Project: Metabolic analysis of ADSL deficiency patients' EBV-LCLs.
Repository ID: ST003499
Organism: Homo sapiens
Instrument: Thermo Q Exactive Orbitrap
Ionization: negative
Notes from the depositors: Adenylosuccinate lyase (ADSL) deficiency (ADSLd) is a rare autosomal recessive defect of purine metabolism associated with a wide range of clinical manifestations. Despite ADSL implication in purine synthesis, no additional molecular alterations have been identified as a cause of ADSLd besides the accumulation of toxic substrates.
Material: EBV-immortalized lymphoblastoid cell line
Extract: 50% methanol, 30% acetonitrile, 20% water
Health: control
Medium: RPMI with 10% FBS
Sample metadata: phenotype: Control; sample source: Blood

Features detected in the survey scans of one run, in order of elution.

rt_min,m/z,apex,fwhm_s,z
11.75,421.067,6.3e4,17,-
11.75,183.103,6.0e4,30,-
11.78,126.056,6.6e4,33,-
11.78,99.020,5.5e4,28,-
11.82,613.141,5.1e5,10,1
11.82,162.960,4.2e5,33,-
11.82,76.970,4.0e5,13,-
11.82,122.968,1.6e5,40,-
11.82,117.929,1.3e5,19,-
11.82,140.978,1.2e5,34,-
11.82,93.018,9.0e4,79,-
11.82,112.052,8.5e4,19,-
11.82,74.994,7.9e4,46,-
11.84,95.980,6.3e5,64,-
11.84,228.932,4.0e5,11,-
11.84,188.939,1.8e5,15,-
11.84,126.905,1.5e5,35,-
11.84,233.924,1.1e5,13,-
11.84,328.880,7.7e4,10,-
11.84,268.925,6.7e4,11,-
11.84,249.171,6.7e4,53,-
11.84,312.915,5.8e4,10,-
11.86,154.947,6.1e5,15,-
11.86,173.957,5.0e5,14,1
11.86,174.955,3.4e5,14,-
11.86,80.917,3.1e5,37,-
11.86,78.919,2.7e5,17,-
11.86,166.957,1.6e5,39,-
11.86,294.904,1.6e5,10,-
11.86,334.897,1.6e5,10,-
11.86,222.915,1.4e5,14,-
11.86,262.908,1.3e5,11,-
11.86,233.078,1.0e5,11,-
11.86,176.817,8.9e4,13,-
11.86,400.868,7.8e4,10,-
11.86,224.763,6.2e4,10,-
11.86,103.015,5.8e4,37,-
11.88,232.925,6.5e5,13,-
11.88,184.968,2.5e5,37,-
11.88,156.943,2.4e5,39,-
11.88,369.022,1.6e5,9,-
11.88,142.917,1.5e5,15,-
11.88,178.815,1.4e5,13,-
11.88,140.919,1.4e5,14,-
11.88,252.884,1.3e5,15,-
11.88,206.950,9.6e4,34,-
11.88,83.036,8.8e4,15,-
11.88,234.922,5.9e4,10,-
11.88,391.004,5.5e4,5,-
11.90,272.884,3.8e5,13,-
11.90,195.906,3.8e5,11,-
11.90,143.916,1.4e5,8,-
11.90,140.035,1.2e5,38,-
11.90,192.911,1.2e5,14,-
11.90,196.903,1.0e5,15,-
11.90,273.883,8.7e4,9,-
11.90,180.813,7.5e4,11,-
11.90,155.947,7.3e4,14,-
11.90,99.926,6.6e4,9,-
11.90,219.143,5.9e4,20,-
11.92,201.986,1.8e5,8,-
11.92,267.958,1.6e5,6,-
11.92,146.966,1.3e5,10,-
11.92,307.951,1.1e5,6,-
11.92,310.902,8.8e4,11,-
11.92,222.765,8.8e4,11,-
11.92,208.935,8.6e4,18,-
11.92,181.014,6.3e4,14,-
11.95,235.954,2.5e5,14,-
11.95,161.994,1.7e5,9,-
11.95,254.882,1.6e5,14,-
11.95,180.004,9.1e4,9,-
11.95,223.994,7.8e4,6,-
11.95,264.909,7.3e4,8,-
11.95,198.023,5.6e4,53,-
11.97,78.959,7.5e5,5,-
11.97,219.062,1.4e5,4,-
11.97,217.989,1.0e5,9,-
11.97,118.918,8.0e4,6,-
11.97,184.025,6.6e4,10,-
11.99,172.025,2.1e5,6,-
11.99,224.916,1.2e5,5,-
11.99,357.948,1.0e5,4,-
11.99,182.997,8.8e4,8,-
11.99,163.025,8.4e4,9,-
11.99,192.920,6.9e4,10,-
11.99,96.046,6.0e4,13,-
12.01,170.997,7.3e5,46,-
12.01,259.971,1.9e5,8,-
12.01,238.911,1.8e5,14,-
12.01,219.165,9.7e4,13,-
12.01,454.573,9.1e4,5,-
12.01,315.058,6.1e4,23,-
12.03,197.895,7.8e5,5,-
12.03,237.989,7.6e5,10,-
12.03,178.884,4.8e5,5,-
12.03,194.900,4.4e5,5,-
12.03,71.014,2.4e5,5,-
12.03,198.893,2.2e5,6,-
12.03,168.981,1.2e5,6,-
12.03,326.989,1.2e5,6,-
12.03,98.956,1.0e5,5,-
12.03,201.990,8.0e4,8,-
12.05,114.056,7.9e5,170,-
12.05,115.040,5.3e5,78,-
12.05,229.012,2.4e5,20,-
12.05,455.925,9.1e4,4,-
12.05,180.067,8.1e4,62,-
12.07,87.009,4.6e5,86,-
12.07,133.029,3.6e5,14,-
12.07,125.900,2.1e5,22,-
12.07,448.005,2.0e5,18,-
12.07,133.001,1.6e5,18,-
12.07,525.003,1.5e5,10,-
12.07,72.993,1.1e5,8,-
12.09,322.045,4.3e5,10,-
12.09,171.848,1.9e5,9,-
12.09,728.797,6.5e4,13,-
12.11,71.014,4.7e5,10,-
12.11,169.850,4.4e5,270,-
12.11,621.977,2.5e5,14,-
12.11,166.051,1.0e5,24,-
12.14,72.993,2.0e5,9,-
12.14,234.158,1.9e5,59,-
12.14,325.875,1.4e5,6,-
12.14,545.982,1.4e5,14,-
12.14,420.022,6.4e4,11,-
12.16,133.009,7.8e5,11,-
12.16,610.801,6.8e5,30,-
12.16,98.025,6.4e5,72,-
12.16,132.999,4.8e5,8,-
12.16,133.005,1.8e5,9,-
12.16,652.757,1.5e5,18,-
12.16,132.971,1.4e5,9,-
12.16,133.056,1.3e5,11,-
12.16,444.830,6.8e4,8,-
12.18,357.000,4.5e5,10,-
12.18,96.957,3.8e5,5,-
12.18,432.857,3.4e5,22,-
12.18,96.943,2.5e5,14,-
12.18,96.995,2.3e5,8,-
12.18,632.783,2.1e5,20,-
12.18,172.025,6.6e4,9,-
12.20,232.894,3.3e5,32,-
12.20,202.072,2.1e5,11,-
12.20,474.813,1.7e5,22,-
12.20,328.969,1.2e5,14,-
12.22,356.862,2.1e5,28,-
12.22,116.035,2.1e5,18,-
12.22,173.082,1.3e5,14,-
12.22,133.087,1.3e5,11,-
12.22,232.902,1.2e5,10,-
12.24,510.860,7.4e5,37,-
12.24,152.927,6.8e5,68,-
12.24,308.058,5.6e5,30,-
12.24,586.855,4.7e5,27,-
12.24,136.950,2.4e5,23,-
12.24,454.839,2.1e5,24,-
12.24,316.869,2.0e5,11,-
12.24,154.087,1.6e5,8,-
12.24,156.936,1.5e5,9,-
12.24,120.067,1.3e5,8,-
12.24,428.847,1.3e5,23,-
12.24,132.946,1.1e5,11,-
12.24,330.880,6.4e4,10,-
12.26,152.986,6.3e5,9,-
12.26,125.900,2.0e5,13,-
12.26,684.831,1.6e5,4,-
12.26,404.054,1.4e5,9,-
12.26,336.877,1.1e5,14,-
12.26,135.030,6.8e4,13,-
12.26,454.814,5.8e4,10,-
12.28,194.958,2.0e5,25,-
12.28,239.140,1.7e5,11,-
12.28,176.927,1.6e5,13,-
12.28,256.918,1.4e5,18,-
12.28,194.934,1.4e5,22,-
12.28,572.791,1.4e5,13,-
12.28,526.824,1.2e5,14,-
12.28,194.927,1.1e5,13,-
12.28,194.966,1.0e5,14,-
12.28,168.050,6.3e4,23,-
12.30,336.888,3.4e5,62,-
12.30,255.913,3.2e5,23,-
12.30,194.974,3.1e5,11,-
12.30,195.951,2.5e5,29,-
12.30,144.067,1.5e5,5,-
12.30,174.041,1.4e5,8,-
12.30,176.960,1.3e5,14,-
12.30,103.004,1.1e5,28,-
12.30,194.961,1.1e5,11,-
12.30,307.080,9.6e4,16,-
12.33,314.881,8.0e5,25,-
12.33,394.847,5.0e5,21,-
12.33,194.918,3.2e5,16,-
12.33,330.871,2.1e5,24,-
12.33,189.052,2.1e5,10,-
12.33,194.977,1.8e5,6,-
12.33,194.970,1.6e5,6,-
12.33,176.912,1.4e5,13,-
